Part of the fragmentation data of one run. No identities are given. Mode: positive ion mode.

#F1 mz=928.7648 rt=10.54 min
184.073 9
263.237 2
601.517 63
603.531 24
604.536 5
605.540 7
606.551 2
607.558 2
627.531 5
628.537 3
629.548 100
631.564 59
893.790 3
911.800 27

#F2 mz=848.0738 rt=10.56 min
184.074 34
185.077 4
547.473 26
548.474 31
548.493 8
549.492 34
550.479 18
550.497 14
573.484 23
573.504 4
574.477 25
574.501 19
575.495 28
576.510 85
601.506 4
602.507 27
662.606 23
760.532 7
760.579 100
812.684 18
830.740 10

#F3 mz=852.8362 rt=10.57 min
550.487 4
551.499 19
552.504 44
553.506 46
577.517 30
578.519 90
579.522 100
580.531 3
581.536 3
835.758 3

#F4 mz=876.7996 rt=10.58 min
239.235 4
247.241 3
263.236 3
265.251 8
313.272 4
339.288 5
575.497 45
577.512 100
578.524 7
578.904 8
579.090 6
579.272 7
579.524 27
601.611 3
603.528 78
604.560 3
604.948 3
605.141 5
605.538 24
841.755 3
859.768 22
873.999 7
876.793 62

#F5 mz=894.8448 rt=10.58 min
88.114 14
184.071 5
265.248 2
313.278 1
552.500 1
575.498 11
577.514 20
578.520 6
579.087 4
579.529 13
595.541 2
599.486 2
603.529 17
605.547 12
606.551 1
607.541 1
621.552 2
689.638 2
711.592 2
711.629 6
829.663 1
835.615 13
835.643 3
859.758 3
876.780 4
876.807 4
877.711 2
894.836 100

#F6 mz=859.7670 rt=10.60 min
184.073 17
185.075 2
263.235 1
313.276 2
561.524 1
562.527 3
564.540 1
575.505 12
577.517 45
579.532 14
602.525 2
603.533 37
605.536 2
758.553 1
772.627 1
841.757 5
842.756 1
857.028 1
859.769 100

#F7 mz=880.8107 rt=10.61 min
576.503 2
577.511 5
578.515 13
579.522 19
580.528 20
581.532 15
582.543 4
583.544 2
603.532 1
604.536 4
605.539 11
606.543 17
607.548 13
608.557 1
609.564 1
863.788 2
880.812 100

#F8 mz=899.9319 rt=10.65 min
184.072 23
599.500 33
600.504 67
601.517 50
602.517 100
603.528 7
604.533 9
864.744 4
882.758 49

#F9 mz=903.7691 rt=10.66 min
263.236 4
265.251 4
266.254 2
339.288 4
340.291 2
341.304 2
575.501 4
576.504 7
577.516 2
578.519 4
601.515 52
602.518 68
603.530 81
604.533 100
605.547 46
606.548 62
629.546 5
630.550 12
632.565 2
868.777 6
886.788 36
900.931 6

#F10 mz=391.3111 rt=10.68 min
71.087 3
113.133 2
121.029 2
149.023 100
167.034 12
279.159 6

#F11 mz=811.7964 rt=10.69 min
184.073 5
264.266 1
537.504 1
539.522 1
613.606 1
631.615 1
672.672 2
710.732 1
738.708 6
793.673 4
811.796 100

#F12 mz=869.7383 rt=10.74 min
184.076 16
572.480 6
579.538 14
580.535 56
581.542 100
582.543 89
587.549 8
589.559 13
595.556 8
598.478 5
601.507 8
613.496 6
684.601 13
782.552 9
851.800 7

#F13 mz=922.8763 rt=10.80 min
88.113 14
578.529 1
606.543 1
622.564 1
863.653 1
919.910 1
922.868 100

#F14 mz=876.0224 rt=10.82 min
184.072 9
185.077 2
574.486 3
575.501 53
576.504 100
577.516 34
578.518 58
601.510 39
602.519 81
603.533 11
604.538 21
690.644 8
788.595 4
788.626 4
858.759 16
872.976 2

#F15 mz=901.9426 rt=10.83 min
184.073 36
185.077 4
600.504 4
601.514 48
602.520 100
603.531 27
604.535 55
884.771 19

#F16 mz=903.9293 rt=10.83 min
601.515 7
602.518 16
603.531 56
604.535 100
605.547 11
606.548 16
816.645 2
886.786 9

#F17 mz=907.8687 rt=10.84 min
59.063 5
577.511 7
578.516 10
579.522 4
580.529 3
603.529 10
604.534 38
605.540 82
606.546 100
607.554 84
608.559 74
609.568 14
610.570 10
632.566 3
633.570 10
634.575 11
890.813 6
904.941 4

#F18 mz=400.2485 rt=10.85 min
88.114 100
102.128 9
271.155 27
383.277 19
400.251 39

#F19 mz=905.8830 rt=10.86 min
575.502 4
576.505 6
577.516 4
578.521 7
603.533 54
604.536 90
605.548 62
606.551 100
607.564 12
608.567 25
631.563 7
632.567 15
888.804 7
902.941 3

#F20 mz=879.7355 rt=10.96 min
552.515 1
575.504 1
577.516 7
578.519 13
579.533 7
580.533 12
597.487 1
604.540 1
605.548 7
606.552 15
623.507 1
862.792 1
876.996 1
879.742 100

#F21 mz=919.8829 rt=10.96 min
575.499 11
576.504 21
578.521 3
590.520 5
603.534 34
604.536 61
605.549 10
606.551 21
617.550 21
618.553 42
619.564 46
620.566 100
621.578 20
622.584 44
631.564 3
632.568 6
645.580 11
646.583 27
648.601 5
902.815 4
916.915 3

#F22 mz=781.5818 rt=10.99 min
294.318 1
364.243 1
389.302 9
390.307 13
392.290 7
393.295 5
417.337 1
418.329 1
420.325 1
467.335 1
508.519 1
598.550 1
640.579 1
661.614 3
683.570 1
683.590 2
683.615 1
721.453 1
722.541 1
746.617 1
746.641 1
781.582 100

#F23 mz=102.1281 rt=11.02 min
53.003 1
57.073 2
58.068 16
59.899 1
60.048 42
60.085 42
72.083 3
74.098 9
102.130 100

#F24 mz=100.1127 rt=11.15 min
53.045 5
55.057 98
58.031 2
58.069 9
59.051 2
70.068 4
83.087 95
100.114 100

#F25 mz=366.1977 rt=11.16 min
88.113 69
102.128 2
181.057 2
201.044 15
223.114 2
265.153 4
279.091 100
324.198 5
366.196 25

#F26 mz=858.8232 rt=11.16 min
184.073 100
369.350 6
370.357 6
559.542 39
561.560 72
563.580 5
587.577 6
673.610 10
738.574 12
785.773 6
798.581 7
841.789 11
841.820 5

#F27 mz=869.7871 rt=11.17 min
184.072 1
730.737 1
796.784 2
854.800 1
869.789 100

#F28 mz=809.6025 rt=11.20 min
184.072 1
264.270 1
417.332 1
418.339 1
536.546 1
626.508 1
626.578 2
629.603 1
689.643 6
711.622 12
736.700 1
750.519 1
750.573 4
774.614 1
791.659 2
809.603 100

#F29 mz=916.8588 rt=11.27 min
59.064 4
88.113 4
184.074 4
573.486 5
575.500 4
577.513 4
593.583 6
601.515 23
603.533 25
612.884 5
617.578 76
619.599 100
621.617 7
629.549 4
631.565 6
633.590 3
643.600 11
645.619 14
733.608 4
821.466 5
829.567 12
831.587 5
834.664 3
851.521 4
853.557 4
858.691 23
881.771 3
899.832 24

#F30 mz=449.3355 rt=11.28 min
59.064 68
88.113 2
102.123 2
354.929 3
354.960 2
362.211 2
366.188 3
366.209 3
414.337 4
431.364 1
432.187 2
449.336 100

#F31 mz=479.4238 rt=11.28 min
88.113 100
89.117 23

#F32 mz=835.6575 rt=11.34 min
184.076 1
535.544 5
536.548 8
561.558 4
562.563 9
563.573 1
564.579 3
650.520 1
652.601 8
737.649 1
748.494 2
772.526 2
776.590 14
818.806 1
835.668 100

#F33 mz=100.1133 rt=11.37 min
53.043 3
55.058 68
58.032 2
58.068 6
70.067 2
83.087 65
100.113 100

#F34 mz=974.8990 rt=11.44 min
575.502 10
589.518 1
603.533 11
673.614 4
675.626 18
677.642 11
687.617 1
689.643 1
701.643 9
703.657 3
853.846 1
873.713 3
887.732 1
892.672 1
957.890 1
971.794 1
974.909 100

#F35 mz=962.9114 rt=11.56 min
549.482 2
577.513 26
605.545 4
661.610 6
663.621 28
689.638 29
691.654 4
717.676 1
875.718 1
877.724 3
880.731 2
945.874 1
962.906 100

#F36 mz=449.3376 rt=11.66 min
59.063 51
88.114 1
102.128 2
449.339 100

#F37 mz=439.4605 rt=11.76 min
59.063 4
88.113 100
89.118 5
102.129 12
269.152 2
338.199 7
341.300 3
352.180 3
352.199 5
352.234 8
352.357 16
357.144 5
357.180 3
398.294 6
421.218 2
421.259 4
422.241 3
422.351 6
439.458 81

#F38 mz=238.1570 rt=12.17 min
84.082 7
88.113 100
95.026 2
98.977 4
112.051 3
137.073 3
137.103 2
154.062 4
154.098 5
165.093 4
179.084 2
179.153 2
196.106 8
196.144 15
203.093 2
221.152 13
238.154 56

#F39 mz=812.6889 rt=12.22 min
184.072 28
185.076 3
207.998 27
264.268 17
605.546 19
614.624 11
627.531 42
629.542 5
632.635 40
645.528 3
650.644 12
725.503 9
752.540 4
753.511 4
753.535 6
753.600 3
794.682 100

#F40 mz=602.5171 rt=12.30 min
88.114 34
102.130 1
133.085 1
212.117 6
283.103 1
356.058 1
357.072 3
415.258 1
417.256 2
507.156 6
525.217 3
525.899 1
537.244 1
555.261 2
567.410 1
585.434 2
602.517 100

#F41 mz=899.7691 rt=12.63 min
184.074 3
599.502 5
600.506 11
601.518 7
602.520 15
604.537 1
714.644 2
812.616 1
864.752 1
882.761 8
899.769 100

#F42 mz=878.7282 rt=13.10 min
576.506 1
577.516 11
578.520 10
579.528 17
580.531 1
581.536 1
603.531 1
604.534 5
605.545 15
689.655 1
818.548 1
819.643 1
861.779 1
875.985 1
878.722 100

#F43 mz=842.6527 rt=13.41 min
184.073 11
657.577 2
688.636 1
757.556 2
782.497 1
782.561 3
784.577 1
842.661 100

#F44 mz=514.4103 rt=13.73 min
88.113 67
102.129 4
116.141 1
133.084 1
329.211 3
413.267 53
497.374 3
514.409 100

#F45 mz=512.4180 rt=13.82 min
59.063 1
88.113 3
89.061 5
102.129 2
133.087 7
177.113 4
221.137 1
239.145 2
257.260 1
283.175 1
321.218 1
327.201 36
340.193 1
351.129 1
383.279 1
392.215 2
411.267 1
430.244 3
430.264 1
452.226 2
454.343 2
477.287 1
495.334 1
495.389 10
510.796 1
512.417 100

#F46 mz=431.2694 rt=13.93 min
59.065 12
88.113 100
89.117 22
102.128 54
103.131 35
107.966 4
156.982 5
242.968 4
310.930 6
326.933 13
326.951 13
348.979 11
348.992 24
370.934 28
370.969 9
370.995 9
371.080 5
371.173 41
378.917 95
385.348 7
396.917 11
413.947 5
413.963 11
414.359 17

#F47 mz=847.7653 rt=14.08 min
184.073 13
547.477 5
548.474 9
549.485 8
550.490 15
573.488 10
574.492 17
575.498 10
576.507 26
601.520 2
602.535 2
661.605 8
662.615 100
760.583 42
789.616 6
830.720 3

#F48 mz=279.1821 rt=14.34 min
54.989 3
88.113 16
98.976 100
121.029 3
149.023 66
158.013 2
158.996 48
159.033 66
173.051 3
177.043 2
201.046 27
205.087 7
219.017 3
219.054 21
219.091 15

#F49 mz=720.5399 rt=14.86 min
184.074 2
605.549 100
703.523 3

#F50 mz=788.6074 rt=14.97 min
184.073 13
603.533 14
690.644 1
786.099 1
788.612 100

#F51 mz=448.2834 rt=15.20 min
84.083 3
88.114 100
102.129 45
149.023 32
150.026 8
159.116 3
159.128 3
187.148 4
227.171 3
327.962 7
367.336 70
370.913 3
378.913 12
385.348 48
387.941 16
387.986 7
387.999 4
388.036 27
413.289 16
413.329 32
431.304 17

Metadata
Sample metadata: run type: pooled QC
Title: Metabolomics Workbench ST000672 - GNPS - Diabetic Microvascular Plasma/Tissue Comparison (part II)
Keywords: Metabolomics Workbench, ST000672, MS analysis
